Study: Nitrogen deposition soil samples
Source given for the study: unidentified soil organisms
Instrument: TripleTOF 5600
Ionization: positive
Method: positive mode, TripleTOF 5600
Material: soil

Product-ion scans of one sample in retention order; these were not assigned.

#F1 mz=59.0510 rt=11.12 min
# m/z|Intensity
42.0157|276
43.0217|1000
59.0478|271

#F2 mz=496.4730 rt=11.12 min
# m/z|Intensity
69.0708|41
80.0471|45
83.0878|205
93.0723|48
135.1151|87
219.2046|221
237.2270|461
254.2406|358
254.2594|80
496.4661|1000

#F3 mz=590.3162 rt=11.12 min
# m/z|Intensity
89.0614|130
111.0469|111
129.0550|45
133.0818|45
133.0932|45
155.0704|98
173.0783|353
177.1134|70
201.1173|343
291.2297|67
373.1695|51
373.1968|228
541.4960|92
559.5275|93
573.2802|1000
573.3928|173
590.3076|700

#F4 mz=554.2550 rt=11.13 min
# m/z|Intensity
80.0497|99
252.2688|262
264.2687|1000
272.2585|47
282.2769|118
506.4971|89
518.4918|367
536.5070|521

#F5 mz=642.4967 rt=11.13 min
# m/z|Intensity
80.0515|60
91.0551|64
107.0833|52
252.2645|106
264.2714|204
276.2545|56
308.2481|59
308.2651|132
318.2853|134
356.2287|221
360.3298|317
374.2386|420
387.3396|132
398.2250|100
563.4348|119
563.4634|238
606.4686|206
606.5643|41
624.4557|709
624.4967|316
625.4520|273
642.4938|1000

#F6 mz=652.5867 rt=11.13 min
# m/z|Intensity
80.0515|44
91.0591|37
137.1360|57
260.2423|95
261.2236|103
278.2499|172
388.3577|77
634.5725|813
634.6375|74
652.5781|1000

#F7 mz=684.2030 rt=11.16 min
# m/z|Intensity
73.0476|87
147.0692|73
207.0346|192
221.0850|267
223.0548|50
225.0432|53
267.0049|174
281.0526|149
324.9850|85
341.0178|1000
355.0711|394
384.3223|126
385.3314|87
400.9846|71
429.0880|972
445.1165|94
474.9942|68
648.6328|124
648.6674|136
666.6098|367
666.6371|57
684.2125|599

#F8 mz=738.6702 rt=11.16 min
# m/z|Intensity
70.0666|213
115.0858|174
185.1291|139
366.3413|156
383.3799|300
385.3404|160
393.3501|162
411.4382|124
423.3552|189
425.3826|273
481.3951|134
481.4147|179
549.4824|861
647.6325|754
665.6248|158
665.6610|448
675.6504|159
693.6881|484
703.6244|1000
703.6550|433
721.6495|436
738.6630|968

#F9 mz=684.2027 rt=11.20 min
# m/z|Intensity
73.0483|80
147.0654|111
207.0317|127
221.0845|210
266.9994|130
281.0511|132
295.1007|43
341.0172|808
355.0685|441
400.9858|89
429.0869|815
648.6295|33
666.5916|66
684.1975|1000

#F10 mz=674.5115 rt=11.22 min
# m/z|Intensity
355.3146|81
358.3122|293
359.3114|49
375.3351|143
384.3236|240
401.3486|201
639.5871|1000
657.5870|270

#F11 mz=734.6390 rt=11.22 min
# m/z|Intensity
105.0707|215
157.1026|105
184.0741|227
358.3066|1000
384.3391|575
385.3409|768
386.3336|220
401.3403|392
403.3589|168
537.4693|194
537.5168|777
539.4670|259
663.5552|216
663.5784|216
667.6160|433
681.5729|583
681.6014|544
699.5954|406
717.3408|150
717.5726|150
717.5850|446
717.6232|447

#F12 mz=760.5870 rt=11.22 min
# m/z|Intensity
184.0740|88
384.3268|256
401.3527|285
665.5976|1000
683.6043|231
701.6145|537
760.5825|198

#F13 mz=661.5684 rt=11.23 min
# m/z|Intensity
136.0632|53
323.2596|30
576.4738|30
576.5095|20
603.5238|31
625.5397|31
644.5281|11
661.5695|1000

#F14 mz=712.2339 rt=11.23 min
# m/z|Intensity
46.0702|325
97.1034|89
122.0989|132
136.0624|87
193.1557|42
381.3899|59
384.3166|176
569.4787|71
645.6332|457
648.6799|610
649.6390|802
663.6348|154
667.6470|542
676.5953|780
677.5537|78
694.5566|237
694.5806|158
694.6104|158
694.6328|158
694.6886|158
712.2364|1000

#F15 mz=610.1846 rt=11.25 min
# m/z|Intensity
73.0474|114
147.0638|79
221.0844|287
266.9988|234
281.0480|186
326.9691|144
355.0709|1000
384.9604|57
400.9844|123
415.0395|47
489.0616|60
569.4521|73
610.1812|600

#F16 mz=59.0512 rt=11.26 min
# m/z|Intensity
42.0139|83
43.0210|1000
44.0278|128
59.0506|220

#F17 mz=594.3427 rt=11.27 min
# m/z|Intensity
273.2588|193
286.2729|172
290.2836|901
308.2924|66
356.3806|55
364.3224|47
382.3292|143
546.5214|70
558.5173|432
576.5346|1000
594.3458|98

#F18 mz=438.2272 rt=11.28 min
# m/z|Intensity
91.0556|340
105.0711|152
107.0551|92
121.0626|98
133.0645|751
133.0923|137
145.0687|161
163.0751|642
181.0836|479
197.0958|42
223.1177|266
235.1228|365
353.1336|1000

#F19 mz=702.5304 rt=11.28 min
# m/z|Intensity
384.3271|203
385.3302|142
386.3427|179
401.3530|96
402.3577|178
403.3724|90
666.6024|577
667.6125|1000
684.6098|110
685.6229|158

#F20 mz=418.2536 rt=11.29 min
# m/z|Intensity
46.0681|466
55.0581|203
101.0600|336
111.0438|586
129.0567|590
145.0685|90
183.1067|303
191.1085|103
201.1083|1000
311.1524|263
329.1626|226
401.2189|922
401.2558|100

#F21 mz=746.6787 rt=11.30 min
# m/z|Intensity
384.3270|327
401.3542|296
665.5995|1000
683.6050|242
701.6194|561
723.5986|394
746.6724|88

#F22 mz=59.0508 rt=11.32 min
# m/z|Intensity
42.0147|148
43.0206|1000
53.0060|83

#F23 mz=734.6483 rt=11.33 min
# m/z|Intensity
173.0786|153
184.0721|118
382.3124|171
384.3128|513
400.3110|436
401.3530|408
403.3405|234
555.4684|274
663.5785|75
667.5980|601
681.5763|985
681.6036|606
699.6031|1000
717.3277|234
717.6061|974
718.3370|234

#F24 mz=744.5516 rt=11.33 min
# m/z|Intensity
384.3267|206
386.3466|215
401.3494|157
403.3674|63
603.5438|123
663.5631|43
667.6135|1000
685.6200|343

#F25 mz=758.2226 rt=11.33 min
# m/z|Intensity
73.0530|199
74.0997|431
147.0664|94
221.0846|115
281.0522|260
367.2948|223
384.3259|949
386.3384|647
401.3516|310
403.3688|545
414.3656|79
503.1014|955
578.5461|466
603.5328|713
667.5862|300
667.6105|1000
681.6096|202
695.6301|970
713.6384|207
713.6611|207
740.6025|527
758.2233|425

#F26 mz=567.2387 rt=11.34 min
# m/z|Intensity
116.9685|45
195.0362|270
549.5091|39
549.5360|68
567.2363|1000

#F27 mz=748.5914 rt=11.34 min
# m/z|Intensity
184.0739|72
299.2546|139
327.2849|102
384.3230|43
385.3303|207
386.3284|100
386.3490|43
401.3541|62
402.3585|172
403.3383|59
403.3681|88
551.5062|193
566.5433|70
666.5934|90
667.6028|1000
685.6105|272
703.6255|395
703.6713|107
748.5820|100

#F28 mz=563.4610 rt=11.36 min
# m/z|Intensity
88.1133|23
94.0659|88
111.0461|26
155.0706|41
173.0800|76
174.0826|114
247.2532|26
264.2621|53
276.2339|267
276.2790|41
281.2987|28
308.2988|43
318.2840|410
346.1651|61
360.3279|476
381.2729|32
381.2949|112
522.4253|56
546.2590|279
546.2773|67
547.2686|58
563.4630|1000

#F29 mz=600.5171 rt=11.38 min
# m/z|Intensity
97.1040|204
101.0632|93
109.0996|48
217.1482|136
264.2666|262
311.2522|365
383.3220|271
411.3230|187
411.3512|747
564.5510|766
582.5344|1000

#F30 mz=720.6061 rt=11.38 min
# m/z|Intensity
356.3006|40
384.3253|109
385.3279|162
386.3304|178
402.3528|136
403.3680|45
665.5913|71
666.5956|50
666.6196|43
667.6018|1000
685.6114|223
703.6225|621
720.6117|123

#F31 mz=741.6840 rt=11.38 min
# m/z|Intensity
381.3854|57
382.3791|159
384.3203|125
385.3202|68
386.3455|46
401.3589|47
442.3958|80
442.4131|92
459.4416|56
600.4945|57
645.6362|112
646.6318|1000
664.6365|231
667.5955|75
681.6503|115
682.6059|183
682.6419|815
682.6793|68
682.7140|61
723.6656|523

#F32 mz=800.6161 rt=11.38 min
# m/z|Intensity
100.1139|94
184.0744|336
339.2920|537
355.2961|62
384.3028|65
384.3270|593
401.3534|418
459.4285|118
523.4598|213
523.4729|63
523.4936|50
524.4700|101
603.5267|500
646.6467|168
665.5890|1000
665.6141|860
683.5895|173
683.6295|317
701.6047|655
701.6287|408
723.6871|89
800.6198|621

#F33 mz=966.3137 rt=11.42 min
# m/z|Intensity
221.0859|77
266.9988|96
281.0496|311
341.0148|286
355.0693|1000
371.0970|318
384.3268|67
401.3550|55
429.0840|534
429.1064|178
445.1126|87
445.1329|102
503.0969|154
519.1662|63
646.6244|175
647.6350|105
665.6166|71
881.6547|122
889.2114|205
889.2328|287
948.9634|169
966.3072|470

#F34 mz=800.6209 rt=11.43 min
# m/z|Intensity
100.1116|87
184.0710|128
339.2888|305
384.3208|336
401.3564|321
523.4722|180
603.5143|78
603.5414|123
621.5198|79
665.5998|1000
665.6396|62
683.5948|220
683.6208|41
690.5093|132
701.5829|168
701.6149|372
701.6376|141
723.6576|99
737.6984|43
741.6666|43
800.6160|268

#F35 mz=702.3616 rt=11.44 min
# m/z|Intensity
355.3006|44
384.3257|323
385.3289|296
386.3410|233
401.3525|255
402.3558|240
403.3672|97
665.5945|41
666.5992|1000
667.6113|567
684.6088|203
685.6234|210

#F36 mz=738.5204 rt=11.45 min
# m/z|Intensity
381.3859|132
549.4838|1000
647.6241|110
647.6526|245
665.6063|50
665.6409|62
665.6755|62
675.6566|50
679.6617|63

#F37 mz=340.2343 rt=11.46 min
# m/z|Intensity
45.0363|551
55.0592|157
57.0728|391
73.0304|1000
89.0610|706
101.0922|236
101.1000|47
133.0861|487
145.1252|397
177.1086|63
239.1461|219
295.2104|928

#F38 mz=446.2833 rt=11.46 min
# m/z|Intensity
46.0682|16
60.0820|171
74.0977|149
86.0991|21
145.0643|112
446.2871|1000

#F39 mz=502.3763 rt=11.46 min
# m/z|Intensity
71.0864|60
89.0582|268
121.0634|203
122.0945|607
122.1037|78
133.0838|114
163.1110|109
165.0880|128
190.1037|117
247.2034|134
291.2328|194
359.2047|430
485.3305|62
485.3552|1000
502.3837|636

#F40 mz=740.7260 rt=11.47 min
# m/z|Intensity
364.3528|43
381.3868|256
645.6257|1000
663.6320|231
681.6431|636

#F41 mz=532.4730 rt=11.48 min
# m/z|Intensity
73.0299|13
74.0984|38
532.4704|1000

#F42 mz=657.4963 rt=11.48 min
# m/z|Intensity
105.0701|111
187.1496|45
358.3093|697
367.2959|47
375.3381|257
384.3236|340
401.3500|233
589.4702|109
589.5018|70
639.5793|1000
640.5878|42
657.5043|152

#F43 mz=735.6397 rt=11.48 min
# m/z|Intensity
100.1120|29
184.0710|26
358.3222|164
385.3215|47
401.3669|19
402.3565|39
664.5797|112
682.5889|101
700.5920|76
718.5856|310
735.6288|1000

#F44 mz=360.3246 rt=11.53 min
# m/z|Intensity
94.0655|853
276.2062|62
276.2355|1000
318.2608|67
318.2825|604

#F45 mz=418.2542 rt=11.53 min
# m/z|Intensity
46.0679|516
55.0561|126
83.0489|91
101.0593|220
111.0446|502
129.0539|497
135.0775|70
145.1051|48
183.0953|108
201.1101|1000
311.1503|280
401.2130|680
418.2505|408

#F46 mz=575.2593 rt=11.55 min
# m/z|Intensity
80.0521|7
81.0707|55
100.1084|16
195.0341|45
195.0509|11
284.2525|14
297.2413|28
335.1297|44
518.1909|37
575.2547|1000

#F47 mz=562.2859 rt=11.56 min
# m/z|Intensity
127.0774|43
155.0704|170
173.0803|272
190.1026|91
217.1031|42
301.1634|49
345.1487|236
355.1816|71
545.2536|1000
562.2793|382

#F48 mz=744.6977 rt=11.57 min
# m/z|Intensity
355.2983|52
384.3252|265
386.3372|313
401.3518|177
403.3721|105
665.5009|46
667.6088|1000
668.6172|41
685.6220|494
723.5987|659
723.6457|51
724.5977|63
744.7056|141

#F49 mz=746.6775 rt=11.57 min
# m/z|Intensity
384.3253|353
401.3518|329
665.5959|1000
669.6245|53
683.6017|195
701.6192|535
746.6715|107

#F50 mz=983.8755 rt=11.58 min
# m/z|Intensity
384.3246|323
401.3492|297
665.5942|1000
683.5979|164
947.8577|146
965.8397|143
965.8752|179
983.8681|939

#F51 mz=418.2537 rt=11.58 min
# m/z|Intensity
46.0690|511
55.0568|109
111.0444|412
119.0490|64
129.0542|643
183.1017|199
191.1042|177
201.1118|956
255.1605|204
273.1760|65
311.1288|312
329.1653|250
401.2136|1000

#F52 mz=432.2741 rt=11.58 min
# m/z|Intensity
60.0829|1000
89.0592|66
107.0839|252
119.0845|209
135.0786|121

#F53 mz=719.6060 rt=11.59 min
# m/z|Intensity
384.3253|156
385.3301|262
401.3527|105
402.3568|187
666.6000|1000
684.6094|204
702.6246|474
719.6072|41

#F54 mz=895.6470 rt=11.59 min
# m/z|Intensity
116.9680|147
195.0348|1000
355.2962|68
384.3030|53
384.3273|445
385.3324|436
401.3551|118
402.3443|55
402.3571|82
665.5741|489
665.6127|269
666.5897|94
666.6152|47
683.5926|83
683.6332|71
701.6072|528
701.6521|108
719.5961|73
719.6301|73

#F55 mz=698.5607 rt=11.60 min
# m/z|Intensity
332.2971|113
374.3402|191
416.3896|388
509.4906|110
618.5300|154
619.5208|1000
644.6109|50
662.6097|159
662.6283|50
680.6090|332
680.6674|43
681.6157|51

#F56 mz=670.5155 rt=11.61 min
# m/z|Intensity
105.0694|103
372.3322|77
381.2893|78
386.3351|513
386.3637|118
387.3487|593
388.3485|277
403.3727|60
404.3755|161
589.5785|341
591.4974|415
634.5775|228
634.6099|152
652.5825|1000
653.5800|205
653.6089|359

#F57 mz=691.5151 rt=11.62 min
# m/z|Intensity
151.0621|1000
691.5186|765

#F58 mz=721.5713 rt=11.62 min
# m/z|Intensity
385.3343|65
386.3241|49
386.3354|161
402.3613|50
403.3716|133
524.5047|38
642.4860|63
666.5929|43
668.5787|84
668.6068|478
704.6226|501
704.6791|44
721.5731|1000

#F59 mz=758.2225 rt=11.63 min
# m/z|Intensity
73.0490|28
147.0658|85
207.0336|51
221.0848|128
266.9994|35
281.0519|565
295.1025|23
326.9654|57
341.0184|281
355.0706|141
415.0387|159
429.0896|225
503.1093|279
758.2202|1000

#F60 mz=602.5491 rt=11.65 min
# m/z|Intensity
57.0732|312
89.0585|387
133.0838|238
585.4218|1000

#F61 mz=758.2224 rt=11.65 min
# m/z|Intensity
73.0477|39
147.0656|83
207.0345|56
221.0835|125
266.9980|42
281.0505|519
326.9667|59
341.0177|228
355.0687|157
415.0330|118
429.0899|203
503.1070|266
758.2225|1000

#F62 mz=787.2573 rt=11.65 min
# m/z|Intensity
46.0667|41
102.1274|157
147.0662|195
207.0249|43
207.0391|43
221.0806|187
267.0010|33
281.0501|480
299.0843|122
326.9631|36
341.0148|111
355.0733|114
387.3500|40
401.3611|60
415.0488|184
593.4080|98
605.5306|74
618.5504|75
666.6214|104
719.6196|54
741.5267|164
787.2551|1000

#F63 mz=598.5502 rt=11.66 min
# m/z|Intensity
133.0682|41
255.2345|66
299.2574|265
306.3188|41
311.2592|245
313.2768|188
325.2796|154
327.2893|224
339.2882|293
374.2433|91
553.5556|56
562.5460|42
563.4990|908
580.4327|57
580.5544|1000
580.6087|57
598.5469|72
